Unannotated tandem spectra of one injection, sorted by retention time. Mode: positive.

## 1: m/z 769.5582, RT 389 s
m=184.074;h=0.22, m=580.539;h=0.21, m=597.480;h=0.13, m=628.533;h=0.03, m=721.475;h=0.15, m=758.569;h=1.00, m=759.573;h=0.15, m=769.558;h=0.39

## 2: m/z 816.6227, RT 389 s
m=184.073;h=0.12, m=758.568;h=1.00, m=816.617;h=0.24

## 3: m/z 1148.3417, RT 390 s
m=184.073;h=0.06, m=597.481;h=0.03, m=721.481;h=0.08, m=758.567;h=0.72, m=759.578;h=0.05, m=780.551;h=1.00, m=781.554;h=0.09, m=1148.335;h=0.42

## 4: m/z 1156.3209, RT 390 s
m=184.075;h=0.02, m=478.331;h=0.01, m=502.331;h=0.02, m=758.569;h=0.08, m=759.573;h=0.11, m=760.576;h=0.08, m=761.587;h=0.02, m=777.545;h=0.02, m=780.550;h=0.01, m=781.541;h=0.01, m=781.568;h=0.01, m=784.574;h=0.01, m=784.604;h=0.01, m=796.482;h=0.01, m=796.507;h=0.01, m=1152.579;h=0.01, m=1156.316;h=1.00

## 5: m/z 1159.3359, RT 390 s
m=597.479;h=0.06, m=721.473;h=0.09, m=758.569;h=0.05, m=780.549;h=1.00, m=781.559;h=0.06, m=1159.332;h=0.64

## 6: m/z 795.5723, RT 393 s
m=184.072;h=0.37, m=185.079;h=0.04, m=601.517;h=0.04, m=623.497;h=0.12, m=700.282;h=0.05, m=747.485;h=0.13, m=758.551;h=0.04, m=759.565;h=0.06, m=760.581;h=0.05, m=780.552;h=0.08, m=781.552;h=0.13, m=782.550;h=0.13, m=783.559;h=0.11, m=784.583;h=1.00, m=785.584;h=0.17, m=786.585;h=0.06, m=790.553;h=0.05

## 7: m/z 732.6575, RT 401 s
m=125.001;h=0.04, m=184.073;h=1.00, m=185.077;h=0.37, m=714.600;h=0.11, m=730.267;h=0.03

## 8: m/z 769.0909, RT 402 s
m=184.073;h=1.00, m=185.076;h=0.18, m=186.077;h=0.10, m=527.332;h=0.03, m=570.523;h=0.06, m=623.503;h=0.07, m=694.491;h=0.05, m=694.519;h=0.08, m=710.485;h=0.04, m=731.607;h=0.30, m=732.607;h=0.04, m=747.506;h=0.04, m=753.585;h=0.57, m=754.583;h=0.04

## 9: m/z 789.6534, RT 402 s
m=184.074;h=0.24, m=606.493;h=0.10, m=729.483;h=0.05, m=730.485;h=0.55, m=731.605;h=1.00, m=789.652;h=0.17

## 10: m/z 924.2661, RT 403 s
m=207.030;h=0.01, m=221.091;h=0.01, m=223.069;h=0.01, m=266.995;h=0.03, m=281.053;h=0.05, m=297.078;h=0.02, m=326.975;h=0.02, m=341.017;h=0.09, m=355.069;h=0.28, m=371.102;h=0.26, m=429.087;h=0.24, m=445.115;h=0.19, m=503.104;h=0.02, m=503.123;h=0.02, m=519.139;h=0.01, m=780.544;h=0.02, m=782.532;h=0.01, m=792.613;h=0.01, m=889.184;h=0.02, m=889.226;h=0.07, m=889.261;h=0.03, m=924.267;h=1.00

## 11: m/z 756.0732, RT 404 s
m=86.101;h=0.04, m=146.982;h=0.16, m=184.074;h=0.50, m=478.315;h=0.04, m=478.337;h=0.05, m=551.508;h=0.10, m=570.498;h=0.12, m=570.524;h=0.28, m=571.519;h=0.09, m=572.522;h=0.23, m=573.482;h=0.30, m=694.500;h=0.17, m=694.524;h=0.17, m=696.518;h=0.34, m=697.480;h=0.47, m=721.488;h=0.15, m=731.603;h=0.72, m=735.576;h=0.03, m=753.544;h=0.05, m=753.570;h=0.23, m=753.592;h=1.00, m=756.083;h=0.37

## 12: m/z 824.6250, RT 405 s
m=184.074;h=0.12, m=766.574;h=1.00, m=824.622;h=0.24

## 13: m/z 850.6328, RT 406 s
m=184.073;h=0.10, m=792.588;h=1.00, m=850.640;h=0.19

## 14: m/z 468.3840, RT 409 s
m=89.061;h=0.11, m=133.085;h=0.20, m=177.107;h=0.07, m=221.136;h=0.04, m=283.175;h=0.78, m=451.356;h=0.06, m=451.374;h=0.15, m=451.452;h=0.18, m=468.391;h=1.00

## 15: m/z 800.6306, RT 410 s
m=184.073;h=0.30, m=385.275;h=0.30, m=416.290;h=0.19, m=659.542;h=0.09, m=740.567;h=0.04, m=741.464;h=0.06, m=742.574;h=1.00, m=760.579;h=0.07, m=782.571;h=0.09, m=783.567;h=0.06, m=784.590;h=0.04

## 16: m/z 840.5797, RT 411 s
m=184.072;h=0.04, m=635.523;h=0.01, m=655.562;h=0.10, m=657.521;h=0.02, m=758.577;h=0.02, m=780.608;h=0.02, m=781.462;h=0.01, m=781.515;h=0.14, m=782.569;h=0.27, m=816.597;h=0.02, m=840.585;h=1.00

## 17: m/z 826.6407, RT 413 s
m=184.073;h=0.16, m=766.596;h=0.03, m=768.583;h=1.00

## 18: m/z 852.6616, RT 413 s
m=184.072;h=0.13, m=794.604;h=1.00, m=852.653;h=0.18

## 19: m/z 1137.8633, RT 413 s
m=184.074;h=0.22, m=723.479;h=0.08, m=731.586;h=0.05, m=731.611;h=0.06, m=732.600;h=0.07, m=732.629;h=0.04, m=733.609;h=0.20, m=733.634;h=0.16, m=734.575;h=0.13, m=734.626;h=0.05, m=753.572;h=0.06, m=754.590;h=0.12, m=755.601;h=0.55, m=756.545;h=0.17, m=756.580;h=0.08, m=758.571;h=0.05, m=760.581;h=0.77, m=761.593;h=0.19, m=762.619;h=0.05, m=782.568;h=0.73, m=783.582;h=0.22, m=1137.857;h=1.00

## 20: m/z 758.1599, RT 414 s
m=184.073;h=1.00, m=185.077;h=0.03, m=755.604;h=0.04

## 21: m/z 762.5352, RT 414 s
m=125.000;h=0.04, m=184.073;h=1.00, m=185.076;h=0.47, m=186.078;h=0.21, m=760.147;h=0.06

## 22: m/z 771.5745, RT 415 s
m=184.074;h=0.49, m=185.076;h=0.05, m=577.517;h=0.04, m=599.501;h=0.13, m=723.493;h=0.16, m=760.586;h=1.00, m=761.586;h=0.11

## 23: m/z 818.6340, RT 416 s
m=184.073;h=0.18, m=760.585;h=1.00

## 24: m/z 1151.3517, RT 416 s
m=184.072;h=0.07, m=723.498;h=0.04, m=760.586;h=0.66, m=761.592;h=0.05, m=782.562;h=1.00, m=783.569;h=0.05, m=1151.361;h=0.41

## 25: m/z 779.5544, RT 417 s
m=184.072;h=0.01, m=478.329;h=0.05, m=504.344;h=0.06, m=577.517;h=0.02, m=596.536;h=0.03, m=637.556;h=0.01, m=638.427;h=0.01, m=638.558;h=0.10, m=651.436;h=0.02, m=720.529;h=0.05, m=739.455;h=0.01, m=760.583;h=0.03, m=779.560;h=1.00

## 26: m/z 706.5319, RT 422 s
m=184.074;h=0.12, m=361.275;h=0.06, m=385.273;h=0.09, m=565.518;h=0.48, m=671.498;h=0.04, m=689.516;h=0.04, m=706.539;h=1.00

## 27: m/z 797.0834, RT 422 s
m=184.073;h=0.80, m=185.075;h=0.10, m=599.500;h=0.11, m=600.510;h=0.08, m=627.529;h=0.05, m=649.516;h=0.12, m=649.560;h=0.04, m=650.516;h=0.13, m=723.495;h=0.16, m=724.496;h=0.10, m=760.582;h=0.92, m=761.586;h=0.73, m=773.504;h=0.15, m=774.513;h=0.16, m=782.564;h=1.00, m=783.567;h=0.90, m=784.571;h=0.06, m=786.605;h=0.20, m=787.599;h=0.09, m=788.596;h=0.07, m=789.607;h=0.07, m=797.080;h=0.60

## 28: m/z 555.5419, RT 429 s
m=253.270;h=0.03, m=264.268;h=0.18, m=265.272;h=0.38, m=266.276;h=0.25, m=267.277;h=0.10, m=283.283;h=0.04, m=284.290;h=0.05, m=519.523;h=0.09, m=535.529;h=0.10, m=537.535;h=1.00, m=555.542;h=0.24

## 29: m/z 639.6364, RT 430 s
m=88.113;h=0.46, m=252.268;h=0.02, m=264.267;h=0.11, m=270.282;h=0.02, m=282.282;h=0.03, m=504.516;h=0.03, m=516.509;h=0.04, m=534.522;h=0.43, m=552.531;h=0.16, m=622.311;h=0.04, m=639.636;h=1.00

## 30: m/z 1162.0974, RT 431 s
m=610.586;h=1.00, m=610.639;h=0.04, m=718.567;h=0.05, m=744.593;h=0.05, m=786.593;h=0.09, m=808.578;h=0.07, m=809.567;h=0.03, m=809.599;h=0.08, m=810.580;h=0.07, m=812.597;h=0.03, m=818.634;h=0.04, m=860.094;h=0.07, m=1162.109;h=0.06

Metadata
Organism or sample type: Homo sapiens
Sample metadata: clinical group: control (non-SIDS death); material: postmortem serum; method: positive mode
Title: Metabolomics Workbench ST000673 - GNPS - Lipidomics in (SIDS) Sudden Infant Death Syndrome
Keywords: Metabolomics Workbench, ST000673, MS analysis
